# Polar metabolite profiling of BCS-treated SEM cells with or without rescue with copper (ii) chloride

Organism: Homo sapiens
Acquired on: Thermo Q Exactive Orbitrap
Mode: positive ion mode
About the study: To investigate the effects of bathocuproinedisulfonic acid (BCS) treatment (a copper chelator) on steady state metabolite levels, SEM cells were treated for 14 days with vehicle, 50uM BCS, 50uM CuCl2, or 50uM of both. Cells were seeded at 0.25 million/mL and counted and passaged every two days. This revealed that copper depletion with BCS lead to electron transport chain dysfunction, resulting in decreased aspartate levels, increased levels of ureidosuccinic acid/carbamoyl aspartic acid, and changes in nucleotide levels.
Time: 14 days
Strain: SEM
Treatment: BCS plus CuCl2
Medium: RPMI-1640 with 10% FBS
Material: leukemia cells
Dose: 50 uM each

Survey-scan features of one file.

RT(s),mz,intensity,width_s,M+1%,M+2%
139,237.160,3.3e5,7,-,-
139,197.128,3.2e5,10,-,-
139,152.107,3.0e5,22,-,-
139,362.253,2.3e5,9,-,-
139,213.123,2.1e5,60,-,-
139,253.154,2.0e5,12,-,-
139,136.076,2.0e5,9,-,-
139,126.091,2.0e5,6,-,-
139,291.159,2.0e5,21,-,-
139,154.123,2.0e5,13,-,-
139,198.112,1.8e5,31,-,-
139,158.117,1.8e5,95,-,-
139,151.039,1.8e5,25,-,-
139,140.107,1.6e5,9,-,-
139,216.123,1.6e5,34,-,-
140,367.004,8.2e5,4,-,-
140,151.087,8.2e5,6,-,-
140,167.107,5.8e5,9,-,-
140,211.108,5.7e5,4,-,-
140,227.128,5.3e5,7,-,-
140,215.139,4.7e5,4,-,-
140,295.164,4.7e5,6,-,-
140,227.102,3.5e5,12,-,-
140,404.074,3.4e5,6,-,-
140,194.118,3.3e5,39,-,-
140,153.102,3.3e5,7,-,-
140,280.100,3.2e5,7,-,-
140,185.117,3.1e5,12,-,-
140,170.117,3.0e5,30,-,-
140,177.066,3.0e5,7,-,-
140,186.112,3.0e5,10,-,-
140,258.170,2.9e5,6,-,-
140,142.123,2.9e5,22,-,-
140,171.102,1.6e5,21,-,-
140,315.010,1.6e5,10,-,-
140,181.086,1.4e5,6,-,-
140,168.102,1.3e5,33,-,-
142,543.066,7.3e5,6,-,-
142,470.067,6.4e5,6,-,-
142,133.086,6.1e5,10,-,-
142,177.112,5.4e5,12,-,-
142,308.069,4.4e5,6,-,-
142,133.076,4.3e5,6,-,-
142,197.092,3.1e5,18,-,-
142,136.039,2.5e5,10,-,-
142,128.107,2.3e5,31,-,-
142,125.107,2.2e5,18,-,-
142,394.068,2.1e5,6,-,-
142,356.253,2.0e5,7,-,-
142,142.086,2.0e5,66,-,-
142,213.160,1.9e5,92,-,-
143,579.134,3.0e5,6,-,-
143,489.089,2.4e5,7,-,-
143,174.112,2.0e5,31,-,-
143,316.176,1.2e5,60,-,-
143,272.185,1.1e5,31,-,-
143,277.117,1.0e5,7,-,-
145,194.081,6.2e5,31,-,-
145,128.143,3.2e5,118,-,-
145,290.094,1.6e5,16,-,-
145,838.553,1.4e5,27,-,-
145,205.191,1.2e5,71,-,-
146,315.174,2.9e5,130,-,-
146,189.196,2.0e5,102,-,-
146,160.133,1.9e5,99,-,-
146,209.044,1.0e5,15,-,-
146,169.122,7.7e4,9,-,-
148,161.165,3.6e5,110,-,-
148,181.097,1.8e5,24,-,-
148,336.325,1.4e5,90,-,-
148,304.247,1.1e5,60,-,-
149,130.123,1.6e5,19,-,-
151,146.117,7.6e4,16,-,-
152,197.081,4.8e5,15,-,-
152,141.066,4.1e5,16,-,-
152,121.076,3.9e5,15,-,-
152,139.123,3.8e5,21,-,-
152,218.081,1.5e5,15,-,-
152,199.071,1.4e5,36,-,-
152,252.105,1.1e5,55,-,-
152,150.074,1.0e5,9,-,-
152,270.148,8.3e4,15,-,-
154,234.077,4.5e5,61,-,-
154,214.107,4.5e5,16,-,-
154,239.079,1.3e5,9,-,-
154,181.061,1.2e5,36,-,-
154,215.055,1.1e5,12,-,-
154,186.149,9.8e4,66,-,-
155,124.076,6.4e5,13,-,-
155,181.026,5.9e5,13,-,-
155,172.097,2.7e5,25,-,-
155,199.096,1.8e5,30,-,-
155,198.053,1.5e5,9,-,-
155,172.054,1.2e5,10,-,-
155,195.065,9.9e4,12,-,-
155,297.180,8.6e4,16,-,-
155,184.097,8.5e4,12,-,-
157,239.055,6.0e5,16,-,-
157,261.037,3.8e5,13,-,-
157,286.248,1.3e5,54,-,-
157,160.076,1.0e5,12,-,-
157,522.251,8.7e4,16,-,-
158,227.055,6.3e5,13,-,-
158,169.133,4.9e5,19,-,-
158,297.107,3.0e5,9,-,-
158,277.010,2.5e5,15,-,-
158,166.050,2.3e5,15,-,-
158,205.097,1.6e5,16,-,-
160,208.016,5.0e5,27,-,-
160,110.060,4.4e5,13,-,-
160,193.002,1.8e5,83,-,-
160,461.206,1.5e5,144,-,-
160,107.070,1.2e5,30,-,-
160,284.112,1.1e5,9,-,-
160,203.081,1.0e5,15,-,-
160,428.382,9.7e4,80,-,-
160,159.157,9.4e4,21,-,-
160,163.148,8.8e4,13,-,-
161,162.055,4.2e5,12,-,-
161,140.034,2.4e5,21,-,-
161,307.045,1.5e5,15,-,-
161,98.060,1.2e5,12,-,-
161,186.124,7.9e4,18,-,-
161,182.045,7.3e4,16,-,-
163,123.055,6.7e5,15,-,-
163,116.016,4.5e5,48,-,-
163,170.045,3.7e5,16,-,-
163,210.013,1.9e5,24,-,-
163,112.076,1.7e5,81,-,-
163,367.077,1.0e5,15,-,-
163,219.174,8.6e4,57,-,-
164,198.076,3.7e5,16,-,-
164,127.050,3.6e5,12,-,-
164,183.113,1.4e5,37,-,-
164,350.156,1.2e5,153,-,-
164,109.076,9.0e4,21,-,-
164,519.259,8.5e4,27,-,-
164,299.950,8.1e4,12,-,-
166,164.143,2.6e5,108,-,-
166,188.055,2.1e5,16,-,-
166,238.089,1.5e5,99,-,-
167,294.054,5.5e5,30,-,-
167,569.009,9.7e4,18,-,-
167,186.095,8.7e4,19,-,-
167,178.097,8.4e4,16,-,-
167,412.388,7.1e4,12,-,-
169,130.086,5.5e5,21,-,-
169,366.074,5.4e5,33,-,-
169,100.076,4.7e5,39,-,-
169,86.060,2.3e5,79,-,-
169,138.055,2.2e5,64,-,-
169,131.082,1.8e5,12,-,-
169,356.036,1.2e5,30,-,-
169,178.050,1.0e5,16,-,-
169,313.048,1.0e5,9,-,-
169,211.060,1.0e5,15,-,-
169,307.037,1.0e5,25,-,-
169,280.162,9.3e4,46,-,-
169,230.175,9.0e4,16,-,-
169,184.133,8.7e4,12,-,-
169,295.037,8.3e4,12,-,-
169,521.124,8.1e4,19,-,-
169,123.117,7.0e4,19,-,-
170,543.066,4.6e5,27,25,-
170,376.058,2.9e5,13,-,-
170,188.038,2.1e5,12,-,-
170,489.089,2.1e5,13,-,-
170,165.048,1.9e5,13,-,-
170,191.081,1.9e5,13,-,-
170,223.096,1.4e5,21,-,-
170,155.118,1.3e5,34,-,-
170,206.066,1.3e5,12,-,-
170,228.069,1.2e5,25,-,-
170,136.100,9.9e4,12,-,-
170,120.081,9.8e4,12,-,-
172,568.989,2.8e5,24,-,-
172,158.027,1.7e5,15,-,-
172,90.091,1.7e5,91,-,-
172,155.034,1.6e5,19,-,-
172,154.086,1.3e5,86,-,-
172,219.026,1.1e5,10,-,-
172,229.154,1.0e5,62,-,-
172,302.243,8.5e4,25,-,-
172,226.159,7.8e4,40,-,-
173,175.090,1.1e5,149,-,-
173,165.102,1.1e5,13,-,-
173,199.144,1.1e5,13,-,-
173,192.138,9.3e4,52,-,-
173,434.333,9.0e4,60,-,-
175,298.096,7.4e5,12,13,-
175,175.053,5.0e5,16,-,-
175,232.081,1.9e5,22,-,-
175,136.062,1.3e5,33,-,-
175,133.076,1.3e5,24,-,-
175,347.079,1.3e5,36,-,-
175,229.034,1.1e5,13,-,-
175,228.086,9.9e4,16,-,-
175,142.050,9.7e4,49,-,-
175,314.180,8.2e4,10,-,-
175,329.152,7.7e4,13,-,-
176,355.062,6.4e5,12,22,-
176,208.154,5.7e5,12,-,-
176,157.061,5.7e5,9,-,-
176,168.065,5.2e5,13,-,-
176,184.060,3.8e5,24,-,-
176,211.071,3.7e5,24,-,-
176,144.065,3.5e5,56,-,-
176,355.004,3.1e5,21,-,-
176,157.049,2.9e5,21,-,-
176,192.069,2.6e5,15,-,-
176,349.109,2.6e5,13,-,-
176,338.080,2.4e5,18,-,-
176,174.076,2.3e5,16,-,-
176,140.071,2.2e5,12,-,-
176,235.107,2.2e5,10,-,-
176,166.086,2.2e5,30,-,-
176,180.065,2.0e5,16,-,-
176,184.097,1.8e5,12,-,-
176,178.061,1.4e5,21,-,-
176,296.087,1.4e5,10,-,-
176,290.268,1.3e5,109,-,-
176,341.042,1.2e5,13,-,-
176,237.087,1.2e5,31,-,-
176,236.103,1.1e5,13,-,-
176,174.204,1.1e5,83,-,-
176,164.082,9.0e4,25,-,-
176,314.341,8.5e4,13,-,-
176,212.055,7.8e4,18,-,-
176,354.335,7.5e4,10,-,-
178,475.073,8.5e5,10,20,-
178,132.066,7.3e5,9,-,-
178,74.060,5.7e5,15,-,-
178,183.076,5.0e5,41,-,-
178,134.081,4.9e5,15,-,-
178,110.071,4.3e5,9,-,-
178,324.064,3.7e5,30,-,-
178,152.082,3.5e5,27,-,-
178,196.060,3.3e5,27,-,-
178,135.055,2.7e5,13,-,-
178,189.066,2.6e5,31,-,-
178,72.044,2.4e5,9,-,-
178,182.092,1.8e5,19,-,-
178,218.081,1.2e5,18,-,-
178,100.039,1.1e5,13,-,-
178,139.039,1.1e5,30,-,-
178,243.097,9.8e4,24,-,-
178,114.055,8.0e4,6,-,-
179,163.039,7.4e5,10,-,-
179,181.049,7.1e5,12,-,-
179,90.055,1.4e5,24,-,-
179,159.076,1.2e5,53,-,-
179,455.177,1.1e5,27,-,-
179,537.020,9.4e4,30,-,-
179,462.361,8.7e4,16,-,-
179,224.092,8.5e4,9,-,-
179,186.124,8.1e4,28,-,-
181,203.175,4.1e5,40,-,-
181,189.087,2.0e5,12,-,-
181,168.077,9.6e4,10,-,-
181,256.175,8.8e4,10,-,-
182,145.043,1.3e5,19,-,-
182,161.107,9.9e4,55,-,-
182,255.170,8.1e4,21,-,-
184,235.060,4.5e5,15,-,-
184,200.055,3.1e5,16,-,-
184,143.081,2.3e5,16,-,-
184,142.043,2.1e5,13,-,-
184,181.122,7.1e4,16,-,-
184,161.071,6.6e4,7,-,-
184,268.093,6.2e4,10,-,-
185,125.017,3.6e5,13,-,-
185,273.108,2.2e5,18,-,-
185,270.115,1.4e5,64,-,-
185,504.887,8.1e4,12,-,-
185,171.047,7.7e4,6,-,-
185,230.139,6.9e4,13,-,-
187,307.099,2.2e5,27,-,-
187,387.104,1.4e5,24,-,-
187,124.039,1.1e5,77,-,-
187,154.097,1.1e5,18,-,-
187,113.107,1.0e5,60,-,-
187,97.040,8.8e4,7,-,-
187,693.987,8.4e4,15,-,-
187,270.148,8.0e4,10,-,-
188,246.170,4.7e5,24,-,-
188,187.180,2.5e5,130,-,-
188,409.014,1.9e5,16,-,-
188,167.092,1.8e5,15,-,-
188,254.108,1.6e5,102,-,-
188,112.087,9.6e4,42,-,-
188,311.178,8.4e4,48,-,-
188,112.039,7.6e4,12,-,-
188,272.185,6.7e4,13,-,-
188,194.997,6.4e4,13,-,-
190,130.050,2.1e5,37,-,-
190,188.128,1.7e5,85,-,-
190,157.170,1.4e5,40,-,-
190,213.076,9.4e4,6,-,-
190,157.043,6.4e4,10,-,-
191,104.070,5.7e5,104,-,-
191,215.139,1.8e5,24,-,-
191,761.985,1.6e5,27,-,-
191,120.066,1.6e5,21,-,-
191,253.082,1.5e5,34,-,-
191,168.011,7.1e4,6,-,-
191,537.191,6.8e4,12,-,-
191,169.133,6.6e4,10,-,-
193,113.023,3.4e5,12,-,-
193,262.995,2.2e5,10,-,-
193,247.021,1.9e5,10,-,-
193,141.102,1.3e5,19,-,-
193,126.091,6.9e4,16,-,-
193,109.101,6.8e4,19,-,-
194,214.071,1.9e5,43,-,-
194,195.138,7.8e4,9,-,-
196,146.081,1.8e5,34,-,-
196,529.999,1.4e5,12,-,-
196,132.102,1.0e5,41,-,-
196,499.882,8.2e4,22,-,-
196,218.102,7.6e4,9,-,-
196,167.070,6.8e4,10,-,-
197,257.066,1.9e5,18,-,-
197,483.907,1.9e5,37,-,-
197,178.986,7.2e4,18,-,-
197,165.091,6.4e4,12,-,-
199,97.076,7.3e5,15,-,-
199,243.112,6.6e5,16,-,-
199,140.082,2.7e5,21,-,-
199,148.097,1.2e5,15,-,-
199,472.914,1.2e5,21,-,-
199,250.093,1.2e5,15,-,-
199,233.092,1.1e5,31,-,-
199,166.105,7.3e4,7,-,-
200,162.076,5.9e5,22,-,-
200,152.047,3.5e5,124,-,-
200,662.018,2.8e5,25,35,-
200,200.092,1.2e5,78,-,-
200,119.060,1.0e5,16,-,-
200,80.049,9.6e4,58,-,-
200,240.142,7.8e4,15,-,-
201,498.879,4.8e5,34,-,-
201,187.071,4.5e5,21,-,-
201,224.055,2.1e5,18,-,-
201,212.103,2.0e5,31,-,-
201,254.084,1.6e5,95,-,-
201,248.058,1.5e5,18,-,-
201,219.076,1.2e5,12,-,-
201,240.086,1.1e5,24,-,-
201,926.819,9.7e4,16,-,-
201,136.076,9.5e4,30,-,-
201,473.031,9.2e4,10,-,-
203,215.102,7.2e5,19,-,-
203,910.845,6.9e5,22,44,36
203,255.050,5.2e5,38,-,-
203,170.045,4.0e5,22,-,-
203,199.108,3.1e5,43,-,-
203,150.074,2.3e5,23,-,-
203,900.854,1.8e5,15,-,-
203,590.018,1.4e5,15,-,-
203,139.988,1.3e5,93,-,-
203,212.055,8.7e4,25,-,-
203,327.077,8.0e4,12,-,-
203,79.021,7.2e4,10,-,-
204,594.040,8.0e5,21,24,15
204,128.071,3.0e5,120,-,-
204,202.071,2.6e5,32,-,-
204,255.097,2.0e5,21,-,-
204,368.089,1.7e5,40,-,-
204,272.060,1.4e5,12,-,-
204,312.126,1.1e5,95,-,-
204,260.076,1.0e5,6,-,-
204,233.174,1.0e5,30,-,-
204,346.078,9.9e4,6,-,-
204,198.112,8.3e4,18,-,-
206,599.056,5.7e5,26,-,-
206,532.014,4.9e5,25,25,-
206,190.097,4.2e5,31,-,-
206,131.027,2.1e5,9,-,-
206,134.081,1.4e5,15,-,-
206,500.875,1.3e5,29,-,-
206,452.321,1.3e5,191,-,-
206,229.118,1.2e5,61,-,-
206,327.047,1.1e5,9,-,-
206,228.232,1.1e5,151,-,-
206,365.205,1.1e5,60,-,-
206,113.017,9.5e4,6,-,-
206,382.069,8.0e4,22,-,-
206,123.117,7.6e4,10,-,-
206,631.025,7.1e4,15,-,-
207,894.846,4.6e5,22,42,-
207,461.357,3.3e5,50,28,-
207,187.108,3.1e5,19,-,-
207,147.092,2.8e5,114,-,-
207,377.165,2.5e5,169,-,-
207,225.039,2.5e5,35,-,-
207,204.123,2.1e5,47,-,-
207,245.065,1.8e5,37,-,-
207,438.219,1.7e5,90,-,-
207,188.092,1.6e5,84,-,-
207,207.017,1.5e5,93,-,-
